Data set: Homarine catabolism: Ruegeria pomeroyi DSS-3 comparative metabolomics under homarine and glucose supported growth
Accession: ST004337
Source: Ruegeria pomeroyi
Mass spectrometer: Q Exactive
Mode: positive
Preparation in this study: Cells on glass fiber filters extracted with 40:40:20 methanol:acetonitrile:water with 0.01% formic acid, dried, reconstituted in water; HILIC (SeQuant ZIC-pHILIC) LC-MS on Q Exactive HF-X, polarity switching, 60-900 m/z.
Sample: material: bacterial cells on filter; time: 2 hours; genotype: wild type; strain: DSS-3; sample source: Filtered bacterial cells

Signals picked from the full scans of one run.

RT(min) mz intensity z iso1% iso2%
8.22 99.092 2.7e4 - - -
8.22 129.103 2.4e4 - - -
8.22 188.092 2.3e4 - - -
8.22 204.123 2.1e4 - - -
8.22 233.113 2.0e4 - - -
8.22 155.082 1.8e4 - - -
8.22 246.134 1.8e4 - - -
8.22 135.067 1.8e4 - - -
8.22 198.124 1.8e4 - - -
8.22 117.103 1.7e4 - - -
8.22 103.051 1.6e4 - - -
8.24 236.073 2.7e4 - - -
8.24 76.076 2.3e4 - - -
8.25 180.045 4.4e4 - - -
8.25 335.985 3.5e4 - - -
8.25 469.938 2.7e4 - - -
8.25 182.048 2.5e4 - - -
8.25 397.270 2.2e4 - - -
8.25 89.108 1.9e4 - - -
8.25 156.040 1.8e4 - - -
8.25 445.165 1.7e4 - - -
8.28 261.121 8.1e4 1 23 -
8.28 141.051 3.9e4 - - -
8.28 316.188 3.7e4 - - -
8.28 140.871 3.1e4 - - -
8.28 142.869 2.7e4 - - -
8.28 165.924 2.5e4 - - -
8.29 126.895 1.1e5 - - -
8.29 166.065 4.8e4 - - -
8.29 400.887 2.5e4 - - -
8.29 266.100 2.1e4 - - -
8.29 188.032 1.8e4 - - -
8.29 165.147 1.7e4 - - -
8.29 352.909 1.5e4 - - -
8.31 139.018 1.1e5 - - -
8.31 337.983 3.6e4 - - -
8.31 474.894 2.6e4 - - -
8.31 102.055 1.9e4 - - -
8.32 124.041 3.2e4 - - -
8.32 174.124 1.5e4 - - -
8.34 165.068 3.1e4 - - -
8.34 216.067 1.8e4 - - -
8.34 115.123 1.7e4 - - -
8.34 89.060 1.5e4 - - -
8.37 138.055 2.5e4 - - -
8.39 284.099 2.4e4 - - -
8.42 150.027 3.6e4 - - -
8.42 152.082 2.1e4 - - -
8.42 189.123 1.6e4 - - -
8.44 141.066 3.9e4 - - -
8.44 552.871 2.2e4 - - -
8.45 80.949 8.9e4 - - -
8.45 250.051 7.5e4 - - -
8.45 124.041 2.9e4 - - -
8.45 235.081 2.8e4 - - -
8.45 96.922 2.6e4 - - -
8.45 278.203 1.5e4 - - -
8.45 182.154 1.5e4 - - -
8.45 294.033 1.5e4 - - -
8.47 159.077 4.4e4 - - -
8.47 217.068 1.8e4 - - -
8.47 155.107 1.5e4 - - -
8.50 266.075 9.8e4 1 13 -
8.50 193.095 3.0e4 - - -
8.50 191.999 2.5e4 - - -
8.52 292.036 3.7e4 - - -
8.52 282.049 1.9e4 - - -
8.52 392.288 1.6e4 - - -
8.58 355.368 2.9e4 - - -
8.58 198.185 2.5e4 - - -
8.58 228.232 2.2e4 - - -
8.58 284.295 1.7e4 - - -
8.58 156.077 1.5e4 - - -
8.60 250.988 6.0e4 - - -
8.60 305.108 4.0e4 - - -
8.60 398.140 3.2e4 - - -
8.60 193.159 2.4e4 - - -
8.62 158.081 3.2e4 - - -
8.62 139.076 1.6e4 - - -
8.62 107.086 1.5e4 - - -
8.63 138.091 7.7e4 - - -
8.63 137.107 2.1e4 - - -
8.63 94.546 1.9e4 - - -
8.63 420.332 1.7e4 - - -
8.65 98.985 3.6e4 - - -
8.65 213.094 2.4e4 - - -
8.65 191.128 2.1e4 - - -
8.65 181.122 1.9e4 - - -
8.66 82.946 3.2e4 - - -
8.68 174.039 4.5e4 - - -
8.68 153.090 4.4e4 - - -
8.68 159.113 3.0e4 - - -
8.68 272.133 2.8e4 - - -
8.68 176.039 2.5e4 - - -
8.69 218.063 9.8e4 - - -
8.69 200.112 8.5e4 - - -
8.69 203.103 5.9e4 - - -
8.69 117.114 4.6e4 - - -
8.69 213.108 3.3e4 - - -
8.69 130.050 2.9e4 - - -
8.69 195.008 2.4e4 - - -
8.69 173.129 2.2e4 - - -
8.69 327.090 2.1e4 - - -
8.69 172.081 1.9e4 - - -
8.69 315.158 1.8e4 - - -
8.69 67.030 1.6e4 - - -
8.71 216.107 4.6e4 - - -
8.71 106.053 4.1e4 - - -
8.71 198.113 3.8e4 - - -
8.71 73.085 2.7e4 - - -
8.71 139.123 2.5e4 - - -
8.71 243.207 2.5e4 - - -
8.71 141.007 2.2e4 - - -
8.71 347.057 2.1e4 - - -
8.71 144.102 1.9e4 - - -
8.71 680.480 1.9e4 - - -
8.71 339.122 1.6e4 - - -
8.73 89.035 3.3e4 - - -
8.73 340.348 2.6e4 - - -
8.73 170.100 2.3e4 - - -
8.73 84.045 2.0e4 - - -
8.73 245.150 2.0e4 - - -
8.73 328.085 2.0e4 - - -
8.73 136.971 1.7e4 - - -
8.74 226.108 4.2e4 - - -
8.74 317.111 3.1e4 - - -
8.74 227.238 2.8e4 - - -
8.74 109.102 2.7e4 - - -
8.74 95.044 2.7e4 - - -
8.74 228.143 2.3e4 - - -
8.74 874.074 1.9e4 - - -
8.76 283.127 1.4e5 - - -
8.76 156.038 1.2e5 - - -
8.76 309.101 1.1e5 - - -
8.76 256.264 5.1e4 - - -
8.76 116.107 2.9e4 - - -
8.76 153.054 2.6e4 - - -
8.76 155.556 2.3e4 - - -
8.76 198.124 2.0e4 - - -
8.76 111.081 2.0e4 - - -
8.77 123.100 1.7e5 - - -
8.77 113.033 1.1e5 - - -
8.77 125.130 9.7e4 - - -
8.77 141.001 5.3e4 - - -
8.77 280.183 4.1e4 - - -
8.77 142.080 3.0e4 - - -
8.77 140.011 2.0e4 - - -
8.79 196.081 8.2e4 - - -
8.79 128.071 5.9e4 - - -
8.79 185.076 3.9e4 - - -
8.79 79.125 3.8e4 - - -
8.79 252.144 3.2e4 - - -
8.79 167.163 3.0e4 - - -
8.79 537.166 2.1e4 - - -
8.79 127.050 2.1e4 - - -
8.79 170.065 2.1e4 - - -
8.79 185.129 1.8e4 - - -
8.79 256.227 1.7e4 - - -
8.79 244.263 1.7e4 - - -
8.80 339.345 1.4e5 - - -
8.80 120.081 4.1e4 - - -
8.80 442.180 3.2e4 - - -
8.80 311.233 2.3e4 - - -
8.82 148.097 5.9e4 - - -
8.82 186.060 2.1e4 - - -
8.82 142.086 2.0e4 - - -
8.82 199.181 1.8e4 - - -
8.82 72.045 1.5e4 - - -
8.84 244.118 8.1e4 - - -
8.84 167.154 1.8e4 - - -
8.84 169.072 1.8e4 - - -
8.85 151.087 2.0e4 - - -
8.85 168.069 2.0e4 - - -
8.85 392.288 1.7e4 - - -
8.87 214.100 6.3e4 - - -
8.87 154.086 2.8e4 - - -
8.87 227.235 2.3e4 - - -
8.87 133.076 2.2e4 - - -
8.87 153.077 1.7e4 - - -
8.87 189.139 1.7e4 - - -
8.87 111.081 1.5e4 - - -
8.88 195.088 3.7e4 - - -
8.88 128.143 2.8e4 - - -
8.88 106.053 2.6e4 - - -
8.90 128.107 1.8e4 - - -
8.90 226.053 1.8e4 - - -
8.90 493.327 1.7e4 - - -
8.91 129.102 3.9e4 - - -
8.91 125.038 2.1e4 - - -
8.91 175.071 1.6e4 - - -
8.91 304.284 1.5e4 - - -
8.93 391.961 3.4e4 - - -
8.93 278.211 1.9e4 - - -
8.93 171.138 1.8e4 - - -
8.93 228.232 1.5e4 - - -
8.95 313.983 5.8e4 - - -
8.95 106.053 2.6e4 - - -
8.95 107.086 1.7e4 - - -
8.95 384.359 1.6e4 - - -
8.95 124.076 1.5e4 - - -
8.96 164.136 3.1e4 - - -
8.96 713.567 2.5e4 - - -
8.96 166.073 2.2e4 - - -
8.98 217.107 2.2e4 - - -
8.98 167.107 2.0e4 - - -
8.99 130.086 6.4e4 - - -
9.01 97.065 1.9e4 - - -
9.02 142.117 1.5e4 - - -
9.02 306.074 1.5e4 - - -
9.04 140.107 1.7e4 - - -
9.04 135.102 1.6e4 - - -
9.05 142.080 3.3e4 - - -
9.05 606.561 2.5e4 - - -
9.05 152.038 2.1e4 - - -
9.05 712.032 2.0e4 - - -
9.05 879.065 1.7e4 - - -
9.07 207.983 1.7e4 - - -
9.07 114.559 1.7e4 - - -
9.07 169.093 1.5e4 - - -
9.09 73.066 2.4e4 - - -
9.09 165.147 1.8e4 - - -
9.09 101.060 1.7e4 - - -
9.09 211.984 1.5e4 - - -
9.10 166.957 1.6e4 - - -
9.12 269.976 1.7e4 - - -
9.13 343.006 3.6e4 - - -
9.15 140.082 1.5e5 - - -
9.15 124.087 1.3e5 - - -
9.15 111.092 1.3e5 - - -
9.15 110.072 1.3e5 - - -
9.15 151.097 9.8e4 - - -
9.15 124.100 8.8e4 - - -
9.15 125.071 8.4e4 - - -
9.15 85.077 6.9e4 - - -
9.15 84.056 6.4e4 - - -
9.15 103.087 5.7e4 - - -
9.15 127.087 5.6e4 - - -
9.15 117.066 5.6e4 - - -
9.15 108.056 4.3e4 - - -
9.15 109.076 4.2e4 - - -
9.15 99.092 3.9e4 - - -
9.15 89.072 3.3e4 - - -
9.15 96.056 3.3e4 - - -
9.15 206.103 2.9e4 - - -
9.15 100.087 2.8e4 - - -
9.15 191.128 2.4e4 - - -
9.15 110.060 2.3e4 - - -
9.15 154.123 1.7e4 - - -
9.16 93.022 5.2e4 - - -
9.16 128.144 4.9e4 - - -
9.16 122.547 2.5e4 - - -
9.16 179.126 1.8e4 - - -
9.18 553.537 2.6e4 - - -
9.20 131.163 6.1e4 - - -
9.20 218.102 4.9e4 - - -
9.20 106.053 3.3e4 - - -
9.20 111.067 2.5e4 - - -
9.20 143.154 1.9e4 - - -
9.21 714.030 5.5e4 - - -
9.21 605.563 2.9e4 - - -
9.21 731.999 2.6e4 - - -
9.21 191.111 2.0e4 - - -
9.23 507.045 1.9e4 - - -
9.23 144.138 1.7e4 - - -
9.24 107.071 3.3e4 - - -
9.24 710.569 2.8e4 - - -
9.24 288.290 2.1e4 - - -
9.24 793.570 2.0e4 - - -
9.24 173.129 2.0e4 - - -
9.24 198.062 1.6e4 - - -
9.24 191.164 1.5e4 - - -
9.24 142.086 1.5e4 - - -
9.24 291.038 1.5e4 - - -
9.26 716.561 2.9e4 - - -
9.26 555.535 2.7e4 - - -
9.26 504.012 2.5e4 - - -
9.27 443.058 6.0e4 - - -
9.27 817.076 3.9e4 - - -
9.27 368.546 3.3e4 - - -
9.27 95.050 2.7e4 - - -
9.27 112.076 2.5e4 - - -
9.27 121.076 2.4e4 - - -
9.27 554.536 2.2e4 - - -
9.29 60.058 1.3e5 - - -
9.29 659.065 2.7e4 - - -
9.29 100.087 2.4e4 - - -
9.29 208.170 2.2e4 - - -
9.29 115.123 2.0e4 - - -
9.31 133.061 1.3e5 - - -
9.31 158.981 2.4e4 - - -
9.31 109.102 1.7e4 - - -
9.31 224.128 1.6e4 - - -
9.32 553.559 9.8e4 - - -
9.32 392.052 9.2e4 - - -
9.32 654.073 4.5e4 - - -
9.32 527.556 4.0e4 - - -
9.32 735.993 2.4e4 - - -
9.32 147.044 2.1e4 - - -
9.32 101.060 1.5e4 - - -
9.34 450.048 1.6e5 - - -
9.34 723.052 1.3e5 - - -
9.34 720.019 1.1e5 - - -
9.34 716.025 9.9e4 - - -
9.34 786.164 7.5e4 1 31 -
9.34 500.054 6.7e4 - - -
9.34 708.074 6.6e4 - - -
9.34 555.556 6.4e4 1 50 -
9.34 739.568 6.1e4 - - -
9.34 270.148 5.1e4 - - -
9.34 738.570 4.7e4 - - -
9.34 142.080 3.1e4 - - -
9.34 119.049 2.7e4 - - -
9.34 94.546 2.3e4 - - -
9.34 608.559 2.0e4 - - -
9.34 201.092 1.9e4 - - -
9.35 395.048 1.6e5 - - -
9.35 549.065 1.2e5 - - -
9.35 416.556 8.3e4 - - -
9.35 554.557 6.1e4 - - -
9.35 712.569 6.0e4 - - -
9.35 214.100 5.3e4 - - -
9.35 577.564 5.2e4 - - -
9.35 183.085 4.4e4 - - -
9.35 742.564 4.3e4 - - -
9.35 213.094 3.5e4 - - -
9.35 602.068 3.1e4 - - -
9.35 825.062 2.2e4 - - -
9.35 244.118 2.1e4 - - -
9.37 417.555 1.4e5 - - -
9.37 557.053 1.1e5 - - -
9.37 91.030 8.7e4 - - -
9.37 313.546 8.6e4 - - -
9.37 611.055 7.1e4 - - -
9.37 819.073 6.4e4 - - -
9.37 363.553 5.2e4 - - -
9.37 452.045 5.1e4 - - -
9.37 157.097 3.7e4 - - -
9.37 576.565 3.2e4 - - -
9.37 733.996 2.7e4 - - -
9.37 73.035 2.7e4 - - -
9.37 192.175 2.4e4 - - -
9.37 256.166 2.1e4 - - -
9.37 391.961 2.0e4 - - -
9.39 720.056 9.5e4 - - -
9.39 471.557 7.4e4 - - -
9.39 71.038 6.5e4 - - -
9.39 76.103 5.6e4 - - -
9.39 285.102 3.6e4 - - -
9.39 345.003 3.1e4 - - -
9.39 445.554 2.6e4 - - -
9.39 879.066 2.6e4 - - -
9.39 194.048 2.6e4 - - -
9.39 127.062 2.1e4 - - -
9.39 420.051 2.0e4 - - -
9.40 136.076 1.2e5 - - -
9.40 115.051 6.5e4 - - -
9.40 715.564 5.1e4 - - -
9.40 93.022 4.9e4 - - -
9.40 457.112 3.7e4 - - -
9.40 232.044 3.4e4 - - -
9.40 710.571 3.1e4 - - -
9.40 613.052 2.9e4 - - -
9.40 725.049 2.5e4 - - -
9.40 139.123 2.5e4 - - -
9.40 207.984 2.5e4 - - -
9.42 291.119 8.8e4 - - -
9.42 165.055 7.6e4 - - -
9.42 711.570 5.1e4 - - -
9.42 716.561 4.3e4 - - -
9.42 475.551 3.2e4 - - -
9.42 124.112 2.3e4 - - -
9.42 120.096 1.9e4 - - -
9.43 877.070 9.5e4 1 64 -
9.43 472.556 9.1e4 - - -
9.43 367.547 6.7e4 - - -
9.43 525.558 6.2e4 - - -
9.43 91.055 4.5e4 - - -
9.43 823.067 4.1e4 - - -
9.45 138.091 8.5e4 - - -
9.45 610.056 7.1e4 - - -
9.45 449.049 6.4e4 - - -
9.45 502.052 3.8e4 - - -
9.45 117.114 1.6e4 - - -
9.46 312.547 1.3e5 - - -
9.46 656.070 1.3e5 - - -
9.46 389.056 1.2e5 - - -
9.46 337.051 1.2e5 - - -
9.46 289.041 8.3e4 - - -
9.46 473.554 7.8e4 - - -
9.46 821.070 5.8e4 - - -
9.46 741.565 5.4e4 - - -
9.46 601.069 3.4e4 - - -
9.46 136.022 2.8e4 - - -
9.46 872.574 2.7e4 - - -
9.46 181.999 2.6e4 - - -
9.46 96.056 2.4e4 - - -
9.46 557.533 2.0e4 - - -
9.46 205.987 1.9e4 - - -
9.48 870.080 7.7e4 - - -
9.48 578.562 6.2e4 - - -
